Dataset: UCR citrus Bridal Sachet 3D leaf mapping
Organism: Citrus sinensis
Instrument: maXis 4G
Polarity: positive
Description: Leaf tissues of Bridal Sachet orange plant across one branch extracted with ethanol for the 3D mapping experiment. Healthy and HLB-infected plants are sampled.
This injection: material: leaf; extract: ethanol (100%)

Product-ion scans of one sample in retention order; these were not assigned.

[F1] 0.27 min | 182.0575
182.0585/100
174.0487/7
161.0273/5
159.9742/18
158.9754/8
158.0334/6
157.9760/6
155.9739/7
141.9557/5
130.9793/6
130.9649/6
128.0426/6
114.9409/8
90.9441/11

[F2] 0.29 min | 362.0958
281.0737/47
279.0471/24
209.0459/23
203.0541/96
200.0444/52
191.0344/24
163.0590/93
161.0278/15
146.0475/17
145.0459/100
145.0138/14
127.0385/71
97.0237/19
85.0297/42

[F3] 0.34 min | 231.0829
231.0838/100
229.1602/8
224.9541/11
195.1427/8
188.0606/6
171.0801/5
158.9814/5
102.9438/10

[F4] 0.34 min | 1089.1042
365.1001/2
169.1064/7
168.1031/55
151.0962/11
150.0912/100
135.0658/4

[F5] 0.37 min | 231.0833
231.0833/100
208.9671/5
202.0177/10
195.1778/12
192.0099/9
185.9819/4
185.0424/12
173.9903/9
170.0428/11
144.9575/6
131.9732/6
125.9583/8
119.9535/11
116.9592/5

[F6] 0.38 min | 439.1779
368.9305/6
356.9355/6
354.0334/7
352.9347/7
283.0457/6
282.8377/6
264.9331/5
262.0350/6
233.0098/11
232.0894/10
231.0840/100
228.0723/7
182.9998/7
163.0663/6

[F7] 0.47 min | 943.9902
943.9999/100
794.5410/10
764.8987/8
757.3048/7
741.9001/13
718.8190/6
716.8508/6
684.0755/9
602.8877/10
482.8701/6
432.7391/7
284.8898/7
259.8634/12
132.9885/6

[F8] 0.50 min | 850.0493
850.0616/21
809.0020/30
808.0047/100
767.8228/16
724.8003/14
707.7211/12
701.6790/14
675.9872/21
664.9609/14
543.9631/15
319.9268/15
300.1112/17
250.8906/13
185.9536/14

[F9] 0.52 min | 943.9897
943.9875/100
922.4141/9
867.7615/8
812.8076/8
767.3615/8
680.8760/8
646.8450/11
550.8084/8
546.3775/11
545.9301/12
506.7950/7
448.7604/8
433.8782/12
304.9434/9

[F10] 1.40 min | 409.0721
409.0778/100
407.2067/7
406.8956/7
384.0751/8
373.2130/7
360.9389/8
317.2090/7
307.2358/9
280.0801/8
248.1861/8
233.0297/19
199.0358/22
177.0435/9
145.0286/16

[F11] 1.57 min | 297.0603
271.0160/6
254.9139/9
240.9242/11
219.8741/16
218.0774/6
213.9270/7
205.0098/6
145.0320/7
107.0284/12
105.0326/100
105.0039/8
97.0641/6

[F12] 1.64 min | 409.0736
409.0776/100
391.1439/3
260.1169/4
259.1113/5
233.0261/25
228.0609/3
217.0518/3
215.0119/7
199.0322/16
178.0576/3
177.0528/24
157.0892/3
148.0469/3
145.1229/3

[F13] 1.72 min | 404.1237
376.0113/14
362.7688/10
345.0432/10
339.9018/10
317.0889/13
297.0599/14
277.1142/13
178.0609/18
177.0549/100
157.0656/9
149.0585/17
145.0215/10
136.0463/11
127.0417/9

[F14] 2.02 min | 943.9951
943.9889/100
934.1919/17
926.1046/19
839.9539/17
797.2099/11
778.8168/17
770.9074/15
654.8055/13
594.2195/11
421.0988/13
384.9063/13
166.0676/18
160.0805/11
158.0200/11

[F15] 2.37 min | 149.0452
149.0484/100
136.0147/25
133.0141/60
132.0057/23
131.0016/13
107.9522/25
75.0226/28

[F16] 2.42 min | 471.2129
471.2140/100
469.2185/7
468.2278/7
431.1152/6
400.9473/7
381.9547/7
270.0634/7
248.8891/8
220.0157/6
209.9044/9
207.0654/7
196.0161/6
171.1033/7
161.0810/8

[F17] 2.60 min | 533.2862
533.2836/100
455.9399/12
449.0880/17
422.6534/10
409.9889/13
326.9766/11
312.0117/10
283.0871/13
269.9925/13
207.0721/12
205.1311/15
200.9707/15
160.0785/15
121.0987/23

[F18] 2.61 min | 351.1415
351.1422/100
340.1719/8
301.0738/7
279.0111/7
267.9505/6
265.1375/21
264.8999/6
261.0696/7
248.1288/6
247.1279/35
243.0569/7
233.0361/7
191.0641/9
126.9970/12

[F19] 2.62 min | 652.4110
652.4171/100
635.3792/67
549.0966/19
525.4801/17
389.0414/18
348.0631/15
347.0634/27
277.0888/11
264.0992/11
262.9761/13
247.9922/17
228.9773/13
226.8995/12
89.0571/21

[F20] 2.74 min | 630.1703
630.1670/24
476.1194/17
466.1424/10
465.1396/26
449.1440/18
431.1370/7
395.0652/9
359.0413/7
304.0870/12
303.0852/100
177.0584/17
153.0184/13
129.0540/9
85.0261/8

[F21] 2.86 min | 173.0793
173.0797/100
158.0192/7
150.0228/11
149.9403/7
148.9766/14
131.9291/6
126.0099/12

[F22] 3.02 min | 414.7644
406.2461/23
243.1554/26
221.1417/30
220.0378/18
208.1292/15
199.1268/45
194.1442/16
177.1136/57
168.1083/14
166.0900/15
166.0503/15
146.0947/17
133.0864/95
89.0603/100

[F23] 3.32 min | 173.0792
173.0781/100
150.0170/9
144.0030/11
140.0349/13
132.9314/7

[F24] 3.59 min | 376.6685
376.6687/100
354.6789/17
332.1477/16
328.9451/10
317.2082/14
305.0517/11
301.1028/9
299.9829/9
292.1249/14
229.0621/13
200.0968/7
199.0930/13
186.9255/14
174.0245/11

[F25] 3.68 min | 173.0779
173.0799/100
157.0009/8
150.0092/12
149.9396/7
84.9575/7

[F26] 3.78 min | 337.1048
337.1056/100
335.1997/9
326.9833/10
295.8828/9
285.1029/16
263.0001/10
254.1403/13
245.0000/8
216.9586/10
187.0925/13
169.0165/9
151.0114/12
132.9288/11
127.0448/13

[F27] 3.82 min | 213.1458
213.1485/100
203.9713/10
195.1194/5
195.0631/4
167.9470/8
148.9378/9
89.0607/9

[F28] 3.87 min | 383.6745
383.6758/100
332.1655/11
316.1640/11
308.0888/14
303.1425/13
253.1170/15
241.1128/12
207.1351/14
207.0608/12
204.0395/12
203.0997/13
162.0067/11
151.1229/15
130.0650/14

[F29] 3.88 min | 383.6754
383.6770/100
377.6859/10
374.6605/8
369.6835/11
368.6621/12
361.1663/14
347.1649/7
338.8957/9
332.0453/10
326.1319/8
272.1401/6
271.0403/8
253.1268/6
83.0569/6

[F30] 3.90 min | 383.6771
383.6782/100
374.6756/16
331.0850/8
304.1227/6
302.1412/9
291.1857/7
286.9252/8
267.0721/7
228.9049/7
226.9513/12
196.0674/7
189.0918/9
161.0489/7
149.0023/7
